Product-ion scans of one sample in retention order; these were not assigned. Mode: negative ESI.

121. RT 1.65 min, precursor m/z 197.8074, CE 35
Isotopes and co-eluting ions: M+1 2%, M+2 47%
160.841:37 162.838:100 197.807:65

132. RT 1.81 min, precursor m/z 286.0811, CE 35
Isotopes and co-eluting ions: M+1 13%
68.994:93 112.984:100

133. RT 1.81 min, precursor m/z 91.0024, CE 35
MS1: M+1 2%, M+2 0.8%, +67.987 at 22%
55.574:58 62.049:66 64.708:64 65.525:60 79.531:59 87.722:100

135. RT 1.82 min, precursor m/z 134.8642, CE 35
62.053:2 80.061:2 93.958:2 94.056:2 98.101:2 124.130:1 134.864:100

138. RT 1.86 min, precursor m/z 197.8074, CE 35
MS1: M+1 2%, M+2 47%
160.841:36 162.838:100 197.807:76

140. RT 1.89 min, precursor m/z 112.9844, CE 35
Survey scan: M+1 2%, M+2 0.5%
68.994:100 112.984:6

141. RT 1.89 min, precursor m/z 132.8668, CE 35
91.877:1 132.867:100

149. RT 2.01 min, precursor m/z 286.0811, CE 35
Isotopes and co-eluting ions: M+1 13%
68.994:60 112.984:100

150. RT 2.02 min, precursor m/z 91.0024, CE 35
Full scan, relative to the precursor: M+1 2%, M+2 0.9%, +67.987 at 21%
50.769:67 53.168:61 53.328:69 54.618:56 54.944:74 58.897:74 61.223:78 63.123:66 63.589:89 70.584:67 73.966:73 78.602:70 80.769:70 87.721:100

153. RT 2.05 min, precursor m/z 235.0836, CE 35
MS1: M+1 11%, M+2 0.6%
61.987:100

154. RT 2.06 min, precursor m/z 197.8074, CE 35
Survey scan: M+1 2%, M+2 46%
160.841:37 162.838:100 197.807:67

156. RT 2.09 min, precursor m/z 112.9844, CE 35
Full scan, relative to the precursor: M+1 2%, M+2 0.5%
68.994:100 112.984:5

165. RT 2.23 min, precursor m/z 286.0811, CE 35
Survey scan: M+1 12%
68.994:90 112.984:100 206.789:4

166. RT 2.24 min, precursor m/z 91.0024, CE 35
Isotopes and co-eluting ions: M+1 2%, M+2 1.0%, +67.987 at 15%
54.870:42 65.275:47 70.546:40 74.938:45 82.338:51 83.150:48 87.723:100 87.725:78

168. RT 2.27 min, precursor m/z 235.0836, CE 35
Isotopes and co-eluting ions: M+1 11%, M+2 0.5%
61.987:100

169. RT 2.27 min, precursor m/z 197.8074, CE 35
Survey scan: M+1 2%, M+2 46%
160.841:38 162.838:100 197.807:82

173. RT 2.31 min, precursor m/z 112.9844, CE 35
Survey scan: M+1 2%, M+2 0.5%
68.994:100 112.984:7

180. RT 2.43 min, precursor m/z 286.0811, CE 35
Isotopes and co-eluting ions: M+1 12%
68.994:60 112.984:100

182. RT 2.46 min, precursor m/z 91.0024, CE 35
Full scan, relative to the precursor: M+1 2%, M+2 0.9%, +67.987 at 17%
51.652:32 55.039:39 55.936:35 57.754:32 58.300:31 62.125:39 62.139:40 62.636:32 65.784:41 70.365:34 70.682:37 87.714:45 87.720:100 87.722:54

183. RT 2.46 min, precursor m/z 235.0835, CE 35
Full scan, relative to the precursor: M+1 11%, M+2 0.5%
61.987:100

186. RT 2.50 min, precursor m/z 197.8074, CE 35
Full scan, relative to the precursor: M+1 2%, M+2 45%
160.841:38 162.838:100 197.807:84

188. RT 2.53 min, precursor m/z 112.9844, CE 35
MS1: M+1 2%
68.994:100 112.984:6

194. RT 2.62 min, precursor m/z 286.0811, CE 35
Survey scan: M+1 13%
68.994:73 112.984:100

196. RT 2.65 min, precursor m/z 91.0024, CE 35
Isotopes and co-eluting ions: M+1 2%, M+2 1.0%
53.711:77 55.719:100 61.982:94

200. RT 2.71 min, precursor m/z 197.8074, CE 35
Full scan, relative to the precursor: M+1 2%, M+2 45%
160.841:39 162.838:100 197.807:61

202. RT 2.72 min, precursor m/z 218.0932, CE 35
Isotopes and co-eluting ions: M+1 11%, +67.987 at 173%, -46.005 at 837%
156.056:19 172.087:100 173.091:5

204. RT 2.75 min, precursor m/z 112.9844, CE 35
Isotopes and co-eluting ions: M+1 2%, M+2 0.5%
68.994:100 112.984:7

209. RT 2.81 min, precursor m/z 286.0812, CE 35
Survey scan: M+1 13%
68.994:69 112.984:100

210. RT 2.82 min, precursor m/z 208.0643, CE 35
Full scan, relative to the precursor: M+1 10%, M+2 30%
118.991:4 156.056:15 157.862:8 159.859:12 162.838:8 172.087:100 173.091:7

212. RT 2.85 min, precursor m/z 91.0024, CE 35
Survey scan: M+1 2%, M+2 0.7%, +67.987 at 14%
54.192:47 58.701:47 61.324:48 69.300:65 76.298:58 78.821:50 87.720:100 87.728:77

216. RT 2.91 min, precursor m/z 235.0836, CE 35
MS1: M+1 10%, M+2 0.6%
61.987:100

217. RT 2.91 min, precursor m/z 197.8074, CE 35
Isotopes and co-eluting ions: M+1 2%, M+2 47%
160.841:37 162.838:100 197.807:91

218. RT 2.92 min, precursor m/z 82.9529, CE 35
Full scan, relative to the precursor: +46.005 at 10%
52.905:1 62.009:1 66.958:5 82.953:100

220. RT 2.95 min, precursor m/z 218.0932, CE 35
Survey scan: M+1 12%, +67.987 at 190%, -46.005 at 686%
156.056:12 172.087:100 173.091:8

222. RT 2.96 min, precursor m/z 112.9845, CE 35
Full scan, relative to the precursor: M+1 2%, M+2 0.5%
68.994:100 112.984:7

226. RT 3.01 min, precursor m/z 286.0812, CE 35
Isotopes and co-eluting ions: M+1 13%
68.994:57 112.984:100

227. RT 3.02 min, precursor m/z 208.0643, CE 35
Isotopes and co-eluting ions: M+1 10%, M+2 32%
118.991:6 156.056:9 157.862:5 159.859:6 172.087:100 173.090:9

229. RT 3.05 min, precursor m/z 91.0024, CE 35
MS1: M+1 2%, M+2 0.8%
50.128:25 70.709:26 81.095:37 87.722:100

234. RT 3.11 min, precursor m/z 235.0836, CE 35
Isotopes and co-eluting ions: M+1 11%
61.987:100 91.875:4

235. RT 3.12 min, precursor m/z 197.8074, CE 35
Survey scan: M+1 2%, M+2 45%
160.841:36 162.838:100 197.807:71

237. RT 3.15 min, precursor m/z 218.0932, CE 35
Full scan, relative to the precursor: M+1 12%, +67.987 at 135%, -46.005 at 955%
156.056:16 172.087:100 173.091:7

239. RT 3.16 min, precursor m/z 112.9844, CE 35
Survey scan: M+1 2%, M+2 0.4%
68.994:100 112.984:6

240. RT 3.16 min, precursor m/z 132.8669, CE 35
110.118:1 120.069:1 131.139:1 132.867:100

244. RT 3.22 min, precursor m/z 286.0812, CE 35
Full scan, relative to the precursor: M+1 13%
68.994:58 112.984:100

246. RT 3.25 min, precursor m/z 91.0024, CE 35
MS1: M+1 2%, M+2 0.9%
54.884:37 55.558:39 63.765:39 70.630:47 70.693:41 74.804:47 80.387:38 87.721:50 87.724:100

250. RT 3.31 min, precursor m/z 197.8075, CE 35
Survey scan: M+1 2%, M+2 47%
160.841:38 162.838:100 197.807:70

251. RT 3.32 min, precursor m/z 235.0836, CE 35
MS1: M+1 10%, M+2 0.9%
61.987:100

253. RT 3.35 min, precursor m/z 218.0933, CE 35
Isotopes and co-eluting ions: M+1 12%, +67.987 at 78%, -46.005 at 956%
156.056:15 172.087:100 173.091:8

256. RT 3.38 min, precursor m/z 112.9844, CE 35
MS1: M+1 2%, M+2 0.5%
68.994:100 112.984:6

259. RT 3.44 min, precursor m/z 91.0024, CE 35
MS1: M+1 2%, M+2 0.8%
54.980:45 56.710:36 67.039:38 87.722:82 87.724:100

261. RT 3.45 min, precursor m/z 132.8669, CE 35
54.925:1 60.895:1 62.070:1 62.086:1 69.013:1 96.953:1 132.867:100

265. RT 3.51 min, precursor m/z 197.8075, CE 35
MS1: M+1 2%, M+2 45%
160.841:37 162.838:100 197.807:56

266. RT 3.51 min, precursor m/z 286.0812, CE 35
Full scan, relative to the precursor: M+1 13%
68.994:100 112.984:94

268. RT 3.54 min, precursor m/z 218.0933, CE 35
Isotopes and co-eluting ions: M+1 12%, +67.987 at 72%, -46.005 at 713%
156.056:29 172.087:100 173.091:7

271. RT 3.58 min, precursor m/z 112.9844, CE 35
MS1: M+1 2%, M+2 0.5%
68.994:100 112.984:6

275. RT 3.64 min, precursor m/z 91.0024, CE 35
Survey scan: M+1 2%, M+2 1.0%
53.800:65 57.493:62 58.306:67 62.015:67 63.368:76 64.405:61 64.481:69 66.736:66 68.283:67 69.070:66 70.585:91 71.695:62 87.723:88 87.727:100

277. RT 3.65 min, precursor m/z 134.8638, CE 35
55.050:1 60.039:1 61.987:1 80.907:1 92.024:1 110.122:1 124.115:1 134.864:100

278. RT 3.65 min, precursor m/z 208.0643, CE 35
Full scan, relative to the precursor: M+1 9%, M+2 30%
156.056:10 159.859:4 172.087:100 173.090:10

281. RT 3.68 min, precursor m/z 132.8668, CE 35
53.917:1 80.057:1 80.109:1 91.874:1 91.876:2 94.120:1 102.857:1 116.967:1 119.123:1 132.867:100

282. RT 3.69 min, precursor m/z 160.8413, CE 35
54.942:2 55.071:2 55.072:2 64.024:2 91.877:4 96.005:2 115.013:2 127.161:2 158.900:2 160.841:100

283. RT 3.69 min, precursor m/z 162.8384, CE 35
118.991:100 162.838:53

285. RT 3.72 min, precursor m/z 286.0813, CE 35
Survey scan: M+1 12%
68.994:79 112.984:100

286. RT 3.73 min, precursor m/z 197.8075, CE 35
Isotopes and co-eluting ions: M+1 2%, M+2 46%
160.841:39 162.838:100 197.807:74

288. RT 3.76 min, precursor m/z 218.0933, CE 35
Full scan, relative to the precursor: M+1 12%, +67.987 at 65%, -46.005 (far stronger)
156.056:22 172.087:100 173.091:8

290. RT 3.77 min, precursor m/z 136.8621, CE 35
55.955:1 56.087:1 60.787:1 70.653:1 73.263:1 79.635:1 87.722:1 87.724:2 110.197:1 111.623:1 130.797:1 136.862:100

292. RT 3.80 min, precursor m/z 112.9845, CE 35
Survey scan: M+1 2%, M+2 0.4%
68.994:100 112.984:6

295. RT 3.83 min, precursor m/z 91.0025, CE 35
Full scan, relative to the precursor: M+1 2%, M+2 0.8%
64.997:87 69.969:73 74.981:78 81.084:100

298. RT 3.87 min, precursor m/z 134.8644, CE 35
61.987:1 92.024:1 134.864:100

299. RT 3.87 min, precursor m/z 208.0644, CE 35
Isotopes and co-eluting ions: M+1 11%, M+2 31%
61.987:4 156.056:15 159.859:5 172.087:100 173.091:10

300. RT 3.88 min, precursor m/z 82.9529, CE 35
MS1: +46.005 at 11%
54.989:1 66.958:6 82.953:100

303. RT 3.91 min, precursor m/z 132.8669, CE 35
54.989:1 81.116:1 91.877:2 122.060:1 123.124:1 124.950:1 132.867:100

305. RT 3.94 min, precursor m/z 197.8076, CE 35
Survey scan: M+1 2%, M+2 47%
160.841:36 162.838:100 197.807:90

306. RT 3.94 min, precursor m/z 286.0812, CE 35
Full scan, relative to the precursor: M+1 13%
68.994:76 91.875:4 112.984:100

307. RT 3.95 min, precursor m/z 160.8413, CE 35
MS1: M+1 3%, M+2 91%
56.087:1 77.013:1 85.113:1 91.876:2 108.034:1 160.841:100

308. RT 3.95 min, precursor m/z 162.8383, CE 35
75.089:3 80.977:3 93.881:4 118.991:70 130.963:3 131.052:4 162.838:100

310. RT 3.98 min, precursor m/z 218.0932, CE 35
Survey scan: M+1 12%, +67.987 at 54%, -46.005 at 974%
156.056:36 172.087:100 173.091:8

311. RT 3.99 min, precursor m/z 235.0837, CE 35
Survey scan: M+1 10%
61.987:100

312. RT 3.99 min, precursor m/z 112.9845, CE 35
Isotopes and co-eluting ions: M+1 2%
68.994:100 112.984:6

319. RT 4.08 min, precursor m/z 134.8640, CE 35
61.987:1 134.864:100

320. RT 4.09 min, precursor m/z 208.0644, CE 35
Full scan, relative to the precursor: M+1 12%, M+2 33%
156.056:12 172.087:100 173.091:8

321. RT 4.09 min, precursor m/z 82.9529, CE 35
63.961:1 66.958:5 80.948:1 82.953:100

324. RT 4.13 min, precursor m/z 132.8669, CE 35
132.867:100

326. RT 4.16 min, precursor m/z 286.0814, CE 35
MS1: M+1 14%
68.994:58 112.984:100

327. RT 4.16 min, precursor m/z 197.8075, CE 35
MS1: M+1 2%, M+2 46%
160.841:36 162.838:100 197.807:53

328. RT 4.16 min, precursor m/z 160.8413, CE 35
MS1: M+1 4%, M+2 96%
50.968:1 91.875:1 113.996:1 157.862:1 160.841:100

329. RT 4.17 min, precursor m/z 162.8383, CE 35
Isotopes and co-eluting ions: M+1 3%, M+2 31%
87.720:1 118.992:4 162.838:100

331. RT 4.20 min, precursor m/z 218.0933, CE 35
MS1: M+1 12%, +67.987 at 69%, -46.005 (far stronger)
156.056:12 172.087:100 173.091:7

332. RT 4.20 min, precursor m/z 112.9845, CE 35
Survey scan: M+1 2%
68.994:100 112.984:6

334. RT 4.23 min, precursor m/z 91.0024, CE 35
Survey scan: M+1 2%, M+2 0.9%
51.006:33 59.889:39 65.384:33 67.236:34 67.862:39 68.569:36 70.469:35 73.495:39 76.142:44 87.723:100

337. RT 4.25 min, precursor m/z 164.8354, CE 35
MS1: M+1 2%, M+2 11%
52.965:1 63.005:4 66.904:1 91.000:2 94.077:1 136.931:1 158.904:1 159.859:1 164.835:100

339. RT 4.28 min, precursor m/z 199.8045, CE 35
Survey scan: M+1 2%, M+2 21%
162.838:86 164.835:82 199.804:100

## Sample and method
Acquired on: Thermo Q Exactive Orbitrap
Method: HILIC, negative ion mode
Run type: pooled QC
Sample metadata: chromatography: HILIC; Thermo Accucore Amide HILIC (150 x 2.1mm, 2.6um); sample source: Tectum; material: Eye tissue
Study: Metabolomic analysis of Axon Regeneration in Xenopus laevis Tectum
